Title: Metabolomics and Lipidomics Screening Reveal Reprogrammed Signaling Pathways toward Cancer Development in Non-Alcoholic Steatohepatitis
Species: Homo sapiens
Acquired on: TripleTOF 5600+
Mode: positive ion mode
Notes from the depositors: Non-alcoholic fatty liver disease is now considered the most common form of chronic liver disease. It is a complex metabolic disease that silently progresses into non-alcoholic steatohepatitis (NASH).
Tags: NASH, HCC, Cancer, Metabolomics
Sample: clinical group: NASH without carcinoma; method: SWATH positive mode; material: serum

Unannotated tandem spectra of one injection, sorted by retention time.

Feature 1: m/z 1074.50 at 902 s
120.078,188;136.074,190;248.121,251;288.157,321;398.200,238;416.215,999;417.217,174;556.270,209;574.291,139;684.341,148;702.335,341;703.337,162;815.418,206;1024.512,145;1053.587,181;1054.547,224;1055.132,151;1057.618,232;1058.164,162;1062.536,138;1064.446,195;1065.542,185;1072.580,207.

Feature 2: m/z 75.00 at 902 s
51.021,18;52.028,37;53.003,137;53.039,33;55.055,57;57.034,20;58.870,62;59.049,999;60.049,142;60.080,91;61.025,30;61.040,15;67.054,16;69.046,157;70.049,22;70.069,11;72.040,33;72.081,33;73.066,44.

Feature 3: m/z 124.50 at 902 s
53.039,81;58.065,662;59.048,405;59.072,166;61.027,70;65.038,373;69.072,85;70.063,75;72.079,69;73.063,127;77.037,176;79.055,85;86.058,130;91.053,142;92.051,142;93.035,64;93.054,128;103.049,75;108.076,84;109.005,107;114.093,71;115.051,198;117.058,73;118.086,999;119.091,153;121.029,261;121.079,81;122.095,361.

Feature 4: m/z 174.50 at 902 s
65.038,190;73.064,89;77.038,86;81.067,75;84.958,99;91.054,100;93.068,92;105.069,107;112.895,81;117.060,132;121.030,199;132.077,77;133.067,85;135.043,192;141.064,80;145.098,93;148.088,91;149.021,999;150.028,107;152.066,75;154.073,76;155.060,110;158.151,392;159.072,100;162.110,113;167.079,79;169.079,112;170.093,96.

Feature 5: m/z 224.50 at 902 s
79.053,67;91.051,86;93.069,65;95.085,74;121.031,79;133.103,59;141.002,101;145.103,67;149.024,999;150.026,76;159.066,101;161.132,65;163.078,58;165.056,118;175.151,66;177.056,276;195.101,309;205.159,268;206.164,62;207.160,72;209.109,106;209.152,62;211.058,69;214.091,101;217.111,91;219.177,110;220.182,116;221.183,66.

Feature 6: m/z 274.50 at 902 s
57.070,25;95.088,19;109.103,20;119.052,30;121.029,31;121.103,27;133.102,26;135.117,21;149.024,999;150.029,141;161.097,22;163.075,23;195.103,144;196.106,30;201.046,49;205.090,55;209.117,122;211.127,20;219.175,19;235.201,19;237.113,36;252.142,23;254.213,23;256.301,136;257.305,36;259.205,19;268.150,20;270.277,19.

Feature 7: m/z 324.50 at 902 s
81.070,191;85.029,999;91.055,221;98.985,191;109.102,238;112.897,258;119.051,555;121.101,250;131.087,260;133.099,276;135.117,191;147.118,228;157.103,418;183.177,329;259.209,239;275.195,272;277.222,747;285.207,470;293.214,228;295.230,403;301.140,251;305.230,205;312.325,813;313.327,346;314.339,798;317.117,195;318.283,279;320.294,321.

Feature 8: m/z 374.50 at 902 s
85.027,105;105.070,922;119.049,102;121.065,146;149.023,242;266.997,111;267.128,96;335.241,94;345.224,112;351.197,999;352.199,231;353.207,257;353.258,132;354.239,240;355.071,140;356.279,250;357.285,116;358.228,155;359.226,109;363.214,95;364.272,98;365.170,222;367.190,313;368.193,109;368.279,527;369.196,101;369.285,177;371.257,173.

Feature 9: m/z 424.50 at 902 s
105.068,222;119.084,93;121.064,166;121.098,93;205.193,84;267.122,159;323.273,120;349.238,76;353.234,103;369.169,78;387.181,393;388.180,95;405.213,82;407.234,105;409.163,999;409.272,80;410.161,306;411.220,114;414.289,76;415.185,89;416.256,83;416.312,407;417.184,106;417.320,109;419.229,207;420.241,92;421.218,273;422.266,122.

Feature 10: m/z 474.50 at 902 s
147.064,66;221.083,64;341.019,176;342.020,86;369.129,59;405.258,54;423.279,55;429.087,150;445.119,130;446.125,64;451.237,62;453.172,177;453.277,74;454.173,56;454.271,99;455.278,115;457.213,56;458.347,999;459.203,83;459.349,332;460.357,94;461.230,60;463.250,69;465.260,83;466.250,53;467.273,97;468.255,65;469.247,110.

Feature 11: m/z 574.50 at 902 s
279.234,344;323.261,400;333.286,375;345.277,354;349.305,394;351.291,348;363.294,494;381.300,451;389.274,375;516.299,367;534.313,428;551.266,977;553.232,438;553.327,379;557.312,944;558.308,421;558.403,353;559.318,851;561.253,680;563.314,615;564.343,518;567.274,559;568.337,337;569.178,347;569.298,542;571.283,338;571.355,425;572.274,999.

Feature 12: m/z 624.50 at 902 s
221.087,219;281.053,216;299.142,170;355.067,626;356.069,216;359.295,297;377.306,409;378.310,145;395.318,216;396.327,145;413.328,324;571.342,154;601.305,323;603.254,200;603.312,183;604.320,162;605.351,144;606.395,197;610.183,999;611.188,637;611.331,297;612.183,512;612.325,195;613.190,220;613.313,492;614.321,276;615.329,337;621.265,185.

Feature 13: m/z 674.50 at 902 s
409.150,487;429.085,919;481.131,696;497.294,395;651.319,436;652.393,483;653.398,421;654.360,516;655.248,454;655.310,437;656.398,420;657.332,843;658.312,406;659.242,471;659.310,537;660.364,456;661.396,636;662.381,714;663.206,407;663.263,377;665.272,490;667.263,557;667.354,586;669.285,999;670.352,951;671.318,901;672.379,772.

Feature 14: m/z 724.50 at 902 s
323.259,510;351.204,361;409.158,564;425.138,775;531.315,410;701.379,753;702.341,499;703.314,459;703.368,435;705.368,999;705.455,371;706.422,447;707.345,524;707.455,358;708.408,796;709.367,488;710.362,370;710.453,347;711.369,566;712.391,398;713.413,412;715.349,527;716.328,375;717.339,979;718.341,323;719.355,747;721.408,556;722.445,519.

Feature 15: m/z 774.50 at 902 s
120.081,217;184.073,643;323.262,188;409.166,434;750.476,307;751.441,247;752.360,230;755.330,394;755.447,380;756.477,310;757.386,256;758.229,527;758.573,999;759.222,264;759.366,318;759.562,412;760.232,225;761.407,210;762.397,186;763.354,186;766.490,272;768.507,234;769.270,172;769.485,477;770.475,400;770.530,219;771.497,242;772.545,596.

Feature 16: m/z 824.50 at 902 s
120.079,374;136.074,165;323.257,294;416.219,338;425.136,999;426.139,316;702.341,166;802.335,226;803.447,215;804.436,165;804.523,190;805.442,158;805.597,172;810.165,164;812.515,268;815.437,230;816.394,198;816.563,912;817.401,230;817.567,371;819.299,153;819.401,238;819.440,160;820.510,289;821.534,270;822.436,153;822.525,308;824.491,230.

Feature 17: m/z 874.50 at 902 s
86.094,210;120.079,508;136.074,271;248.123,239;323.257,228;416.213,502;556.271,312;738.354,216;852.388,216;853.161,244;855.448,216;856.565,606;857.538,253;860.438,244;860.597,999;861.002,270;861.472,208;861.583,272;862.607,253;863.482,227;863.730,216;865.540,344;868.246,361;869.513,272.

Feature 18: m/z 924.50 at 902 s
120.080,583;136.075,446;147.076,244;248.127,322;288.155,217;398.201,221;416.215,999;417.217,233;702.335,545;703.344,272;704.332,233;897.461,219;901.576,263;904.626,511;905.482,251;905.631,365;909.509,284;911.501,271;912.154,259;912.512,271;913.501,227;917.816,398;920.014,260;920.463,247;920.757,253;921.324,202;921.496,496;922.525,534.

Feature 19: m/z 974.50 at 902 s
120.080,459;136.074,280;147.077,281;248.122,246;288.154,375;398.204,204;416.216,999;417.215,172;544.281,193;556.274,177;574.279,165;702.335,456;740.298,180;815.425,167;965.541,489;966.344,167;966.539,206;967.572,214;968.106,190;968.346,166;968.555,241;969.571,530;970.389,170;970.583,298;971.569,175;972.232,186;972.519,194;972.618,198.

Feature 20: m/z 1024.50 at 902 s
120.079,335;136.074,302;147.075,267;248.124,539;288.156,312;398.205,285;416.215,999;417.217,327;544.277,178;556.280,201;684.327,237;702.343,631;703.343,271;740.296,197;815.421,225;816.401,232;944.490,195;1004.203,178;1005.132,180;1006.143,185;1008.503,217;1009.575,312;1010.581,352;1011.868,185;1013.608,209;1015.895,176;1019.175,218;1022.292,178.

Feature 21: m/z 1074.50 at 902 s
120.081,177;147.077,200;248.125,243;288.156,236;398.200,240;416.215,999;417.219,237;544.270,141;684.338,188;702.337,539;703.353,176;815.428,147;944.478,186;1053.592,266;1055.573,171;1057.634,288;1060.991,153;1061.570,157.

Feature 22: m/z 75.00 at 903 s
51.023,17;53.003,34;53.038,13;55.055,48;56.049,75;58.069,19;59.049,999;60.047,41;60.080,46;61.028,82;65.037,28;69.045,175;70.063,68;72.081,49;73.069,100.

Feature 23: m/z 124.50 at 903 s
58.064,579;59.048,344;59.072,136;65.038,235;66.040,59;69.068,50;72.081,185;73.064,186;77.038,106;79.054,102;84.958,106;86.096,101;88.072,51;89.058,57;91.054,98;93.029,58;96.075,71;103.056,92;107.071,113;108.080,126;109.009,69;111.090,77;114.092,71;118.085,999;119.087,80;120.079,74;121.027,206;122.098,147.

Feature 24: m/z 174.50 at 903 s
65.040,114;73.065,100;77.039,87;79.055,104;84.960,135;91.056,105;95.084,121;105.069,172;107.050,121;109.100,88;120.078,92;121.030,185;131.088,116;133.068,139;135.044,369;135.099,161;143.075,95;145.094,97;149.023,999;149.063,121;150.028,107;158.092,92;158.154,359;162.111,153;163.038,135;165.076,93;170.095,129;171.153,114.

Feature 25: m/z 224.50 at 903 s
77.037,91;91.053,106;121.029,111;121.064,68;129.066,108;130.074,77;133.097,78;141.003,78;147.087,103;147.119,79;149.024,999;150.027,122;152.060,78;159.070,97;163.073,93;165.055,120;173.087,93;175.147,99;177.057,282;195.101,264;205.158,372;206.162,72;207.155,94;209.117,108;209.153,105;217.103,88;218.115,69;220.180,133.

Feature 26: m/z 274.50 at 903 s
57.070,38;95.086,25;109.102,22;119.050,28;121.029,44;133.097,19;135.047,18;149.024,999;149.102,17;150.028,125;163.079,20;175.145,20;183.103,19;195.102,189;201.047,57;205.088,63;209.118,112;235.171,19;237.114,32;251.130,22;254.254,18;256.301,159;257.305,45;263.191,20;265.184,22;266.155,18;267.141,19;270.286,35.

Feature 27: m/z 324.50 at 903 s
85.027,406;119.049,230;121.100,160;131.083,113;133.098,162;147.115,126;157.101,225;175.113,124;183.170,151;253.205,115;275.204,255;277.216,999;278.215,134;279.232,225;285.204,267;293.218,191;295.229,254;301.147,148;311.210,169;312.327,574;313.211,115;313.330,129;314.342,647;315.354,129;316.265,119;317.120,116;318.283,343;320.295,149.

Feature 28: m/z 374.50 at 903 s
85.027,153;105.068,757;119.047,124;121.064,125;149.023,360;267.124,165;335.222,103;341.235,104;349.279,105;351.191,999;352.199,193;353.201,223;353.247,140;354.245,217;355.169,140;356.275,268;358.229,235;359.234,104;361.117,107;363.150,104;363.226,108;365.168,132;365.220,108;366.193,141;367.132,129;367.183,285;368.276,615;369.279,252.

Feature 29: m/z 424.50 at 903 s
105.068,275;119.086,140;121.062,181;147.062,113;205.195,96;267.120,248;323.269,111;341.202,118;341.286,135;385.150,118;387.178,500;388.182,144;389.175,92;401.181,111;404.208,98;407.209,183;409.161,999;410.166,259;411.164,122;411.215,156;413.251,100;414.298,118;415.206,144;416.210,111;416.312,442;417.322,139;419.228,175;421.194,139.

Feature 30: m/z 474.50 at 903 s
147.065,63;207.036,54;221.084,62;263.259,60;297.244,55;341.021,166;405.271,98;423.282,88;429.089,119;431.077,70;439.319,58;445.117,170;446.128,63;451.196,53;453.170,195;454.176,69;454.264,76;455.274,114;456.291,98;457.252,90;458.349,999;459.183,63;459.355,384;461.219,64;463.260,99;465.268,80;467.300,69;471.266,67.
